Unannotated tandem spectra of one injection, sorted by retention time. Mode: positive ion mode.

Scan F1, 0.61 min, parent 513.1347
94.027 (7), 112.037 (29), 140.070 (5), 164.082 (8), 166.052 (5), 188.032 (16), 204.063 (100), 205.067 (10), 229.062 (8), 259.016 (6), 259.046 (89), 259.073 (67), 260.049 (10), 260.076 (10), 277.079 (89), 278.087 (11), 303.131 (20)

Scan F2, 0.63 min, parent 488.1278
94.026 (6), 112.037 (29), 161.023 (5), 188.032 (14), 204.036 (3), 204.063 (100), 205.067 (11), 229.059 (6), 247.069 (6), 259.069 (32), 260.072 (5), 277.050 (3), 277.079 (69), 278.082 (11)

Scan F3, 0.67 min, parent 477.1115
161.021 (45), 193.050 (6), 262.988 (5), 283.989 (6), 330.096 (4), 331.079 (20), 404.095 (100), 405.100 (24)

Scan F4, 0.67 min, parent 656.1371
161.021 (24), 233.007 (3), 234.015 (5), 234.037 (100), 235.041 (12)

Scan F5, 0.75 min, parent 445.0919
86.097 (4), 98.976 (5), 161.021 (100), 162.025 (4), 219.020 (5), 234.037 (66), 235.044 (5), 238.004 (4), 240.018 (36), 241.024 (6), 256.012 (24), 257.021 (5), 258.032 (18), 259.034 (7), 274.025 (12), 280.012 (37), 281.020 (15), 296.010 (5), 298.028 (21), 299.029 (6), 324.158 (14), 347.123 (4), 369.065 (6), 372.078 (6), 415.057 (5)

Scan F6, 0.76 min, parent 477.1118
161.021 (63), 162.026 (6), 193.050 (7), 330.095 (12), 331.079 (25), 332.084 (5), 340.079 (22), 341.088 (3), 386.091 (4), 404.095 (100), 405.100 (19), 477.117 (6)

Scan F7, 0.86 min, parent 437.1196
110.061 (20), 138.057 (25), 139.041 (24), 152.071 (54), 163.041 (19), 166.050 (87), 175.078 (22), 203.070 (31), 208.061 (48), 216.069 (25), 230.081 (50), 238.006 (18), 240.018 (52), 244.065 (26), 256.013 (65), 258.029 (36), 258.075 (100), 259.086 (21), 262.005 (17), 262.111 (19), 268.017 (17), 275.107 (20), 276.086 (40), 280.012 (58), 286.075 (23), 290.102 (81), 296.013 (19), 298.023 (35), 300.090 (20), 314.068 (18), 318.097 (47), 328.086 (23), 331.097 (20), 336.112 (17), 346.098 (29), 363.127 (18)

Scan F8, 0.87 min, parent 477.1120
161.021 (93), 162.026 (5), 192.064 (3), 193.050 (12), 234.040 (9), 259.793 (3), 302.945 (3), 312.088 (5), 326.066 (3), 330.101 (25), 331.085 (33), 340.080 (38), 341.090 (5), 342.104 (4), 368.082 (6), 386.090 (7), 403.117 (6), 404.095 (100), 405.097 (25), 441.100 (5)

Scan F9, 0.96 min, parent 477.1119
92.890 (5), 147.046 (26), 154.171 (6), 161.021 (89), 163.041 (26), 239.775 (6), 266.067 (12), 330.100 (27), 331.085 (24), 332.086 (9), 340.085 (37), 341.087 (11), 342.099 (10), 368.078 (11), 386.094 (8), 404.095 (100), 405.104 (11), 441.099 (27), 442.096 (7), 459.111 (7), 477.116 (11)

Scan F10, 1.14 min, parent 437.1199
95.050 (4), 110.061 (19), 111.045 (4), 122.062 (3), 123.045 (6), 138.055 (39), 139.041 (25), 140.035 (4), 147.046 (3), 149.025 (13), 152.072 (5), 163.039 (62), 166.050 (100), 175.076 (9), 202.088 (3), 203.056 (4), 203.073 (18), 208.063 (12), 230.084 (6), 237.011 (17), 255.021 (7), 258.080 (17), 276.090 (13), 286.073 (3), 314.067 (4), 386.819 (3), 411.064 (11), 429.076 (5)

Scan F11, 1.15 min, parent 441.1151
96.045 (10), 107.050 (6), 110.061 (11), 111.045 (6), 122.062 (6), 138.057 (100), 139.039 (48), 139.063 (5), 140.072 (36), 152.036 (14), 152.072 (11), 163.041 (27), 166.050 (79), 167.055 (6), 178.052 (7), 196.060 (44), 197.068 (6), 203.073 (13), 208.063 (8), 216.069 (8), 244.063 (7), 248.097 (12), 249.077 (16), 258.079 (11), 276.089 (8), 277.073 (10), 286.071 (7), 304.086 (9), 314.068 (6), 332.080 (8), 425.712 (5)

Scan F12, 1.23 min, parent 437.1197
110.061 (12), 122.061 (4), 123.045 (5), 138.055 (32), 139.039 (20), 140.068 (20), 149.026 (11), 152.073 (12), 163.041 (4), 166.050 (100), 167.055 (5), 175.077 (5), 203.071 (19), 208.064 (11), 216.068 (6), 220.100 (3), 230.084 (6), 244.063 (10), 258.054 (5), 258.080 (18), 276.091 (12), 314.068 (4), 331.096 (4)

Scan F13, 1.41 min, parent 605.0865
135.045 (3), 145.030 (10), 163.039 (100), 164.043 (13)

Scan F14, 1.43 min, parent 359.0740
85.029 (3), 86.097 (11), 102.092 (14), 107.050 (4), 127.040 (6), 135.046 (3), 136.067 (5), 136.076 (27), 140.070 (11), 147.045 (5), 151.040 (3), 152.036 (4), 153.056 (5), 162.057 (13), 163.041 (17), 170.822 (3), 191.031 (100), 192.038 (13), 208.062 (5), 224.944 (3), 314.105 (6)

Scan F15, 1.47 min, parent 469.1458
75.045 (16), 110.061 (19), 138.055 (100), 139.041 (5), 139.060 (11), 152.073 (25), 163.040 (6), 166.050 (81), 175.077 (5), 196.063 (13), 203.073 (21), 208.060 (27), 226.073 (4), 230.085 (19), 238.074 (12), 258.076 (67), 259.084 (5), 262.110 (7), 263.094 (5), 272.095 (13), 276.089 (6), 285.091 (5), 286.073 (7), 290.102 (41), 299.070 (5), 303.104 (5), 313.087 (12), 317.081 (6), 318.103 (18), 327.064 (4), 328.087 (14), 331.096 (6), 346.099 (16), 378.116 (22), 387.089 (13), 419.111 (6)

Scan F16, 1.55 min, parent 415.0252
103.014 (4), 119.009 (13), 132.987 (43), 135.044 (12), 145.030 (9), 163.039 (100), 164.045 (13), 166.089 (7), 223.021 (3), 225.017 (7), 234.983 (17), 283.023 (6), 305.028 (6)

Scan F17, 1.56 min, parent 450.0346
158.999 (6), 163.039 (17), 184.976 (22), 202.986 (26), 211.031 (7), 219.000 (7), 237.007 (30), 238.013 (3), 254.993 (5), 255.017 (100), 256.025 (13), 273.028 (78), 274.037 (10), 321.034 (15), 339.045 (14), 365.018 (10)

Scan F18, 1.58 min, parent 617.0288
100.991 (9), 112.992 (8), 119.003 (6), 131.001 (21), 132.981 (12), 135.046 (8), 145.029 (10), 149.012 (15), 150.992 (38), 158.997 (28), 163.039 (100), 164.042 (11), 169.004 (8), 177.007 (27), 190.986 (11), 202.988 (9), 207.018 (9), 208.997 (15), 219.000 (10), 220.997 (24), 229.005 (7), 237.007 (70), 238.014 (8), 246.979 (6), 247.016 (8), 255.018 (29), 264.987 (38), 273.028 (15), 282.997 (22), 295.017 (7), 322.997 (8), 335.001 (7), 381.004 (7), 436.989 (21), 454.998 (70), 456.002 (12)

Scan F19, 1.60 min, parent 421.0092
138.056 (4), 147.046 (3), 163.039 (22), 166.052 (8), 205.969 (10), 223.980 (8), 251.971 (43), 252.979 (10), 256.169 (7), 265.954 (9), 269.982 (100), 270.988 (11), 287.997 (8), 311.992 (19), 317.981 (25), 318.991 (9), 335.992 (33), 336.999 (4), 354.003 (22), 361.971 (27), 362.980 (4), 379.983 (18), 380.990 (4)

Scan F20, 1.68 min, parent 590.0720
91.055 (4), 119.050 (8), 147.044 (100), 148.047 (18), 219.021 (3), 222.009 (4), 224.026 (5), 240.018 (18), 258.032 (4), 280.017 (5), 298.028 (5), 322.022 (11), 340.034 (7), 572.064 (3)

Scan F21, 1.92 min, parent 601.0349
100.991 (5), 112.991 (7), 119.049 (11), 131.002 (15), 132.981 (7), 147.044 (100), 148.047 (10), 149.012 (13), 150.991 (19), 158.997 (17), 169.002 (6), 174.991 (3), 177.007 (20), 187.028 (4), 190.986 (4), 202.988 (6), 207.018 (7), 208.997 (6), 219.018 (5), 220.999 (7), 221.016 (8), 229.002 (4), 231.012 (6), 239.024 (20), 246.976 (4), 247.012 (3), 248.053 (15), 257.033 (11), 264.986 (26), 282.997 (12), 297.028 (5), 322.992 (5), 393.012 (4), 436.987 (11), 454.998 (31), 456.001 (5)

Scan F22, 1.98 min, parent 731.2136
124.039 (4), 150.055 (10), 166.050 (17), 178.050 (100), 179.053 (10), 194.045 (20), 196.060 (25), 212.055 (7)

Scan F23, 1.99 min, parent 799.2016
166.050 (3), 185.042 (86), 186.046 (6), 191.055 (15), 203.052 (17), 209.985 (3), 218.042 (3), 231.048 (51), 232.051 (4), 246.037 (4), 266.982 (3), 396.090 (14), 397.093 (3), 409.099 (3), 426.101 (100), 427.104 (22)

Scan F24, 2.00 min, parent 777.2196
110.060 (4), 123.044 (5), 137.047 (5), 138.055 (4), 153.054 (6), 166.050 (91), 167.053 (9), 181.037 (12), 194.045 (100), 195.048 (11), 196.060 (61), 197.064 (7), 212.055 (36), 213.059 (4), 224.055 (95), 225.059 (13), 242.066 (22)

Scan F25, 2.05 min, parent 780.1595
145.028 (7), 166.050 (10), 177.055 (25), 185.042 (100), 186.046 (8), 194.048 (5), 199.037 (12), 203.053 (20), 216.030 (4), 224.058 (5), 231.015 (5), 231.047 (65), 232.054 (6), 379.095 (5), 396.043 (3), 396.090 (90), 397.094 (15), 407.067 (4), 426.100 (7)

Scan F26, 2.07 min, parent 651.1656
169.048 (3), 177.054 (8), 185.042 (84), 186.048 (6), 191.055 (17), 203.053 (17), 209.988 (4), 218.045 (4), 231.047 (47), 232.055 (4), 246.041 (4), 291.994 (3), 409.108 (5), 426.046 (5), 426.101 (100), 427.104 (20), 428.112 (3)

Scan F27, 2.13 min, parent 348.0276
90.948 (5), 95.049 (8), 113.964 (5), 123.044 (4), 128.963 (7), 136.039 (4), 151.979 (18), 164.034 (7), 169.990 (5), 181.990 (42), 182.993 (4), 183.990 (5), 200.001 (6), 205.006 (5), 209.985 (100), 210.987 (11), 212.001 (17), 212.985 (12), 221.985 (21), 225.980 (9), 227.998 (5), 230.995 (8), 237.980 (25), 239.996 (43), 240.998 (6), 243.974 (10), 255.990 (46), 256.993 (6), 265.974 (34), 266.977 (5), 270.029 (6), 283.985 (9), 285.985 (10), 307.000 (19), 325.012 (10), 327.012 (5)

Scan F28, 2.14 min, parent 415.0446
84.960 (100), 102.970 (17), 120.981 (6), 123.117 (10), 159.065 (8), 167.002 (3), 185.012 (5), 194.012 (8), 197.012 (3), 202.108 (3), 212.023 (7), 214.015 (5), 215.022 (11), 216.123 (33), 222.992 (19), 224.023 (7), 228.018 (4), 240.018 (41), 241.002 (27), 241.024 (5), 242.033 (9), 250.001 (6), 258.028 (33), 259.033 (3), 268.012 (55), 269.017 (7), 277.996 (4), 286.023 (23), 296.007 (4), 369.038 (5), 387.051 (8), 415.045 (9)

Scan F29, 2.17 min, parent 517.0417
136.039 (100), 137.043 (11), 139.944 (8), 147.046 (7), 150.021 (23), 165.042 (78), 166.051 (19), 181.991 (13), 195.969 (40), 209.985 (61), 211.965 (13), 212.003 (14), 213.979 (27), 224.972 (65), 225.981 (19), 226.989 (8), 235.967 (17), 237.981 (12), 238.991 (16), 239.997 (15), 240.967 (29), 242.986 (19), 249.984 (21), 253.978 (15), 254.986 (17), 255.992 (14), 256.999 (28), 265.977 (9), 266.982 (97), 267.990 (14), 271.065 (16), 272.993 (35), 282.981 (21), 300.991 (9), 365.162 (9), 386.023 (7)

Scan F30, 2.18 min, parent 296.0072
84.960 (100), 102.970 (19), 120.981 (9), 200.030 (21), 201.037 (5), 232.928 (4), 240.018 (4), 241.002 (4), 246.035 (6), 250.071 (4), 250.939 (3), 254.023 (3), 256.019 (47), 258.029 (3), 274.030 (11), 277.996 (10), 296.007 (24)

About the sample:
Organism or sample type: Zea mays with Bacillus subtilis
Acquired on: Q-Exactive
Study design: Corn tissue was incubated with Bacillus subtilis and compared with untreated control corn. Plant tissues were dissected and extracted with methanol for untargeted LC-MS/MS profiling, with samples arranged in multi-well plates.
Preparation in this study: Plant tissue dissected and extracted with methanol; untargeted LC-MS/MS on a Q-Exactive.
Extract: methanol
Material: corn plant tissue
Treatment: Bacillus subtilis inoculation
Dataset: Corn-Bacillus Interaction V
MassIVE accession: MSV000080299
